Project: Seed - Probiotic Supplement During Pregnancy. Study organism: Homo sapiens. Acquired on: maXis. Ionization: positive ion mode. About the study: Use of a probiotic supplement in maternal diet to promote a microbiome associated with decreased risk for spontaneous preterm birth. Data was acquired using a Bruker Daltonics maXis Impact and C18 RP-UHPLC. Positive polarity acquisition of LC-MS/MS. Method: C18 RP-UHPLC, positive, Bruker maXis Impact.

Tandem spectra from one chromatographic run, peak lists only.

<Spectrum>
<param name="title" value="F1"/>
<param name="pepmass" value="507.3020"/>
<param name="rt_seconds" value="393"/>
<mzs>89.0595 507.3054</mzs>
<intensities>5 100</intensities>
</Spectrum>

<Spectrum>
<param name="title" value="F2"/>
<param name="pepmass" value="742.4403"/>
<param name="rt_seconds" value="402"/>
<mzs>98.0952 742.4485</mzs>
<intensities>33 100</intensities>
</Spectrum>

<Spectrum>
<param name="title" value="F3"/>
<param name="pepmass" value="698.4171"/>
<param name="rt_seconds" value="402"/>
<mzs>674.3876 682.4141 696.9108 698.4117</mzs>
<intensities>9 7 8 100</intensities>
</Spectrum>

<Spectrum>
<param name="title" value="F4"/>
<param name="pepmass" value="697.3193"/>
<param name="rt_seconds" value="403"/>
<mzs>133.0860 291.2291 669.7153 697.3198</mzs>
<intensities>6 3 2 100</intensities>
</Spectrum>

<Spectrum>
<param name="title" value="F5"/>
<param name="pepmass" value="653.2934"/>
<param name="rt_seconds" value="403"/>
<mzs>247.2068 573.3378 638.3802 650.0345 653.2942</mzs>
<intensities>5 4 6 4 100</intensities>
</Spectrum>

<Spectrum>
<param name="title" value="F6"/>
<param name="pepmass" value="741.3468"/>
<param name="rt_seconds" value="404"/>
<mzs>133.0856 177.1093 291.2338 726.4329 739.3057 741.3454</mzs>
<intensities>3 3 2 3 2 100</intensities>
</Spectrum>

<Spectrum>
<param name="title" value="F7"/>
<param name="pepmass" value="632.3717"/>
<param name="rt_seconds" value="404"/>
<mzs>551.3545 552.3557 553.3655 595.8437 609.3628 629.3403 630.0187 630.3659 630.6980 632.3705</mzs>
<intensities>100 48 9 5 6 12 14 10 11 32</intensities>
</Spectrum>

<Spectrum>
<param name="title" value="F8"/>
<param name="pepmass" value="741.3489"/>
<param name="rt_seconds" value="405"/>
<mzs>89.0596 133.0842 166.0894 247.2052 291.2336 621.4101 697.3051 705.4311 705.9187 706.4263 741.3463</mzs>
<intensities>2 4 1 2 2 2 1 1 1 2 100</intensities>
</Spectrum>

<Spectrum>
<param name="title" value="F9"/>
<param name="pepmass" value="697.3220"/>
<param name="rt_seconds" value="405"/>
<mzs>89.0603 133.0880 166.0914 177.1105 247.2064 291.2343 661.3868 682.4099 694.6482 695.1654 697.3210</mzs>
<intensities>1 3 2 2 1 1 2 1 1 1 100</intensities>
</Spectrum>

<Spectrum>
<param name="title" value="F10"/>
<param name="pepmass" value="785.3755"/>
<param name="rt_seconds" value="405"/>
<mzs>89.0598 165.0908 247.2058 273.2173 291.2334 665.4380 748.9252 749.4471 749.9470 782.3596 785.3735</mzs>
<intensities>1 1 1 1 2 1 1 2 2 1 100</intensities>
</Spectrum>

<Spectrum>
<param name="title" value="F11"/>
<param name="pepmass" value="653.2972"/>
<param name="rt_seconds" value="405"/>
<mzs>121.0657 133.0852 165.0907 177.1131 247.2065 291.2331 533.3347 625.0541 629.3270 653.2921</mzs>
<intensities>5 9 4 3 7 4 3 3 4 100</intensities>
</Spectrum>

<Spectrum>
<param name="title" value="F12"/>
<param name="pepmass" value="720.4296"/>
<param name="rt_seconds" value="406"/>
<mzs>133.0882 639.4075 640.4091 641.4089 683.4151 683.9001 698.4129 717.3697 717.7144 718.9042 720.4298</mzs>
<intensities>4 100 21 10 4 3 4 7 3 4 22</intensities>
</Spectrum>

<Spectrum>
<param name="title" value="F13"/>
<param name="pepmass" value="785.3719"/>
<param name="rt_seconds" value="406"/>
<mzs>89.0602 133.0870 165.0934 175.0980 177.1120 247.2055 273.2213 291.2351 665.4246 683.4300 684.4482 685.4474 699.2573 705.4869 749.4567 749.9406 756.3931 785.3721</mzs>
<intensities>1 1 1 1 1 1 1 1 1 1 1 1 1 1 1 1 1 100</intensities>
</Spectrum>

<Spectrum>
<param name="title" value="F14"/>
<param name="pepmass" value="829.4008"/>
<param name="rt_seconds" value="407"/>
<mzs>87.0438 89.0609 291.2338 550.8112 697.3182 728.4667 730.4729 749.4972 750.5015 786.3779 793.4797 793.9875 829.4015</mzs>
<intensities>1 2 1 1 1 2 1 1 1 1 1 1 100</intensities>
</Spectrum>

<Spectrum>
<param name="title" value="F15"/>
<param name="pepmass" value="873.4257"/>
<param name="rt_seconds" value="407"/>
<mzs>133.0858 177.1156 741.3610 771.4835 772.4935 773.4948 837.5035 837.9895 873.4252</mzs>
<intensities>3 1 1 2 1 1 1 2 100</intensities>
</Spectrum>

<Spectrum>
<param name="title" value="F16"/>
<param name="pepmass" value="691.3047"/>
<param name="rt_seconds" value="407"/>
<mzs>177.1140 611.3620 639.3839 639.8878 640.3878 668.7212 669.0656 669.3947 688.0259 688.3621 688.6968 689.0496 689.6961 691.3079</mzs>
<intensities>17 25 42 24 30 51 19 27 31 53 32 12 10 100</intensities>
</Spectrum>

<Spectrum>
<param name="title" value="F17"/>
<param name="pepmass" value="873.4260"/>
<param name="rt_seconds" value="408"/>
<mzs>89.0617 131.0686 133.0854 177.1129 247.2068 291.2368 683.7365 771.4866 772.4922 773.4932 793.5430 794.4717 837.4949 838.0072 844.9337 871.4120 873.4249</mzs>
<intensities>1 1 3 1 2 2 1 1 1 1 1 1 1 1 1 1 100</intensities>
</Spectrum>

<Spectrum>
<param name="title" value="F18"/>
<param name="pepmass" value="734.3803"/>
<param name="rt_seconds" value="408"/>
<mzs>89.0605 133.0872 144.0810 177.1140 291.2316 407.2114 451.2319 495.2574 639.4040 640.4124 683.4066 683.9126 684.4111 691.3893 692.8907 698.7440 712.7397 713.0901 713.4257 731.3677 731.8566 732.0614 732.3869 732.7200 734.3776</mzs>
<intensities>2 3 3 3 3 1 2 2 7 2 13 12 5 2 2 2 2 5 3 5 2 8 10 6 100</intensities>
</Spectrum>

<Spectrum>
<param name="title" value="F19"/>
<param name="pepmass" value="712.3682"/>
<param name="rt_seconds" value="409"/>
<mzs>133.0884 145.0225 247.2109 277.0994 291.2307 407.2049 588.2672 652.8891 653.3047 661.3947 661.8958 662.3982 662.8986 668.7229 669.0674 669.4069 670.0605 674.0422 674.3700 683.3969 683.7321 684.0784 684.3908 688.0498 688.3710 688.6957 689.0277 709.3554 709.8559 710.3683 710.4520 710.8556 712.3646</mzs>
<intensities>4 1 2 2 2 1 2 1 2 17 10 5 3 2 2 2 1 2 2 5 6 5 1 3 4 3 2 6 4 3 2 3 100</intensities>
</Spectrum>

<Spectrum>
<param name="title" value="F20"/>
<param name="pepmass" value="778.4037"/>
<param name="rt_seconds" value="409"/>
<mzs>89.0606 133.0883 166.0894 247.2115 291.2333 683.4332 684.4341 699.3998 712.3754 727.4341 727.9363 728.4360 728.9462 735.4332 735.9285 756.7844 775.3993 775.8936 776.0720 776.4038 776.7531 776.8971 778.4054</mzs>
<intensities>1 2 2 1 2 11 5 1 2 16 14 6 2 1 4 2 9 6 2 8 2 3 100</intensities>
</Spectrum>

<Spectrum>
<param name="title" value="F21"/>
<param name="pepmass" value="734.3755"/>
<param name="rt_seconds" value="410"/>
<mzs>89.0599 133.0866 165.0895 177.1125 247.2078 291.2314 408.2012 419.1737 420.1828 451.2238 495.2506 639.4026 655.3587 669.8738 674.4067 683.4078 683.9101 684.4116 684.9037 688.0189 691.3485 698.4134 698.7481 699.3604 712.7502 713.0823 713.4128 713.7433 717.7020 731.3746 731.8675 732.0527 732.3759 732.7211 732.8653 734.3758</mzs>
<intensities>1 3 1 3 1 2 1 2 1 1 2 3 1 2 1 14 13 6 2 1 1 1 1 1 7 5 3 3 1 4 7 7 13 5 3 100</intensities>
</Spectrum>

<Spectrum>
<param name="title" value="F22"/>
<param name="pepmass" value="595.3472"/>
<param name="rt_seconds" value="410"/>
<mzs>89.0593 121.0644 133.0854 144.0760 166.0911 177.1110 233.0659 363.1782 407.2055 451.2329 551.3332 551.8294 552.3283 565.9985 566.3292 566.6633 566.9996 567.3261 570.6257 570.9510 571.2916 571.6293 593.3413 593.6737 595.3455</mzs>
<intensities>4 3 4 5 3 3 3 3 4 3 8 3 3 23 28 15 8 3 10 5 3 3 10 7 100</intensities>
</Spectrum>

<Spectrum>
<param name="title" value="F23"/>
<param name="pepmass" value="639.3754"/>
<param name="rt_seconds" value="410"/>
<mzs>89.0600 121.0643 133.0858 144.0777 166.0915 177.1122 247.2062 277.0994 407.2086 451.2278 495.2531 595.3546 595.8537 596.3549 600.6693 602.2960 603.3271 610.0221 610.3542 610.6894 611.0224 614.6522 614.9826 615.3297 615.6578 637.3641 637.6990 639.3705</mzs>
<intensities>4 3 6 3 1 3 2 2 2 3 2 6 5 4 2 2 1 17 18 11 5 4 7 2 2 5 5 100</intensities>
</Spectrum>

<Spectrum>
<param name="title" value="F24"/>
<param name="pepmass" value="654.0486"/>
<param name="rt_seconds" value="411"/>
<mzs>80.0544 89.0597 121.0648 133.0863 144.0765 146.0952 166.0892 177.1110 188.1039 247.2056 291.2319 363.1858 407.2056 437.2349 451.2270 495.2579 610.0216 610.3601 613.3242 617.3688 617.8715 618.3708 624.3197 624.6959 625.0313 625.3647 625.6960 629.3254 629.6597 630.0009 630.3428 652.0400 652.3723 654.0479</mzs>
<intensities>2 4 2 6 2 1 2 2 2 2 2 2 3 1 2 1 1 3 1 13 8 3 2 10 11 6 3 4 4 3 2 5 4 100</intensities>
</Spectrum>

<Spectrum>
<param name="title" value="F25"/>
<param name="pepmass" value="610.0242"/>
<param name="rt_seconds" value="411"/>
<mzs>89.0595 121.0643 124.0802 133.0854 144.0782 147.0811 166.0907 177.1115 188.1043 247.2043 291.2274 363.1750 407.2034 451.2274 566.3245 573.3430 573.8411 580.6734 581.0037 581.3349 581.6677 585.2983 585.6287 585.9684 608.0137 608.3481 610.0212</mzs>
<intensities>5 2 1 5 1 1 2 3 1 3 2 1 3 2 1 7 2 7 8 3 2 3 2 2 6 3 100</intensities>
</Spectrum>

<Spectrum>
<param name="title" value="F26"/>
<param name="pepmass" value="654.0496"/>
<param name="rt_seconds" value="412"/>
<mzs>89.0590 124.0801 133.0858 144.0760 177.1111 247.2061 287.1523 291.2306 407.1997 451.2282 495.2556 507.2804 610.0216 610.3572 610.6918 615.3480 617.3668 617.8693 618.3691 618.8705 621.3026 624.3094 624.6995 625.0306 625.3482 625.6884 629.6635 629.9929 639.3734 652.0380 652.3765 654.0467</mzs>
<intensities>2 1 3 2 3 2 1 2 2 3 1 1 2 2 1 2 15 10 3 1 1 1 3 3 1 1 1 1 1 5 4 100</intensities>
</Spectrum>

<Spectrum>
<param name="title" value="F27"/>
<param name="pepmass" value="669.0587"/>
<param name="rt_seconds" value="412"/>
<mzs>89.0593 121.0631 124.0787 133.0864 144.0771 146.0936 166.0886 177.1129 233.0681 247.2032 291.2325 363.1755 407.2046 451.2317 495.2541 617.3665 617.8690 618.3738 624.6982 625.0330 625.3613 630.3519 639.3711 639.7030 644.3429 645.0079 665.8358 666.3379 666.7241 666.8369 667.0488 667.3837 669.0568</mzs>
<intensities>5 3 2 7 3 2 3 5 2 4 3 2 2 2 4 16 13 4 9 6 5 2 8 4 2 2 5 3 2 2 2 3 100</intensities>
</Spectrum>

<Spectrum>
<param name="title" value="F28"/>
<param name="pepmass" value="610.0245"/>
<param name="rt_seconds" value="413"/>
<mzs>89.0593 121.0646 133.0859 144.0766 165.0899 166.0912 177.1144 247.2070 291.2352 407.2050 451.2311 495.2542 565.9963 566.3326 566.6669 573.3412 573.8376 580.6681 581.0038 581.3350 608.0155 608.3524 610.0222</mzs>
<intensities>2 1 3 1 1 1 2 2 1 2 2 1 1 1 1 2 1 2 1 1 7 5 100</intensities>
</Spectrum>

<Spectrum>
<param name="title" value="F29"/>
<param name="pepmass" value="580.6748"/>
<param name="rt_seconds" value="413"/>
<mzs>89.0603 121.0658 124.0804 133.0859 144.0773 147.0806 166.0900 177.1123 247.2047 271.1534 363.1777 407.2055 408.2077 451.2296 495.2546 536.9783 539.2801 551.3137 551.6519 551.9807 578.6660 579.0013 580.6720</mzs>
<intensities>2 2 1 4 2 1 1 2 1 1 1 2 1 2 1 1 1 1 1 1 9 8 100</intensities>
</Spectrum>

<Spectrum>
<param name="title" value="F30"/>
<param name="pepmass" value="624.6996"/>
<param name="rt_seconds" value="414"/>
<mzs>455.9881 475.9944 477.9881 540.0063 558.0187 622.0287 623.0321 624.6984</mzs>
<intensities>3 2 4 11 4 100 19 24</intensities>
</Spectrum>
